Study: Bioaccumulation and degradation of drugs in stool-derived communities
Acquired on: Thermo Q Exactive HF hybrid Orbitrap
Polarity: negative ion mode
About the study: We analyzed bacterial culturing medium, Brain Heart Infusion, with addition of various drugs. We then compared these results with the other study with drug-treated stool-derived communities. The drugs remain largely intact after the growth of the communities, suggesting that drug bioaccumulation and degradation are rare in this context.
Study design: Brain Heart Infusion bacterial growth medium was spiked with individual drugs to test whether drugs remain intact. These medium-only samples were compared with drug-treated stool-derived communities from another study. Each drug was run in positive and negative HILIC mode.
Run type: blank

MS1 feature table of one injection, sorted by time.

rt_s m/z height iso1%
24 549.0146 3.9e5 -
24 502.2237 3.6e5 -
24 311.2594 3.4e5 -
24 283.1189 2.6e6 15
24 255.1967 1.8e6 -
24 283.1916 1.4e6 -
24 299.1138 1.2e6 15
24 311.2230 1.0e6 -
24 299.2593 8.8e5 -
24 403.3068 7.5e5 -
24 325.2386 7.0e5 -
24 297.2073 6.2e5 -
24 355.2857 6.2e5 -
24 425.3276 5.3e5 -
24 369.2650 3.0e5 -
25 213.1493 1.7e6 -
25 253.1446 1.6e6 -
25 239.0925 1.3e6 -
25 375.2755 1.0e6 -
25 313.2387 9.0e5 -
25 383.2806 8.7e5 -
25 269.1761 8.2e5 -
25 343.1765 7.1e5 -
25 309.1709 5.7e5 -
25 369.3012 5.4e5 -
25 271.2281 5.2e5 -
25 327.2179 4.6e5 -
25 325.2022 4.3e5 -
25 355.2494 3.9e5 -
25 385.2600 3.9e5 -
25 257.2122 3.9e5 -
25 411.3482 3.6e5 -
25 297.1709 3.5e5 -
25 313.2024 3.4e5 -
25 341.1972 2.8e5 -
25 397.2961 2.8e5 -
25 355.2129 2.6e5 -
25 327.1815 2.6e5 -
25 415.1978 2.6e5 -
25 343.2492 2.5e5 -
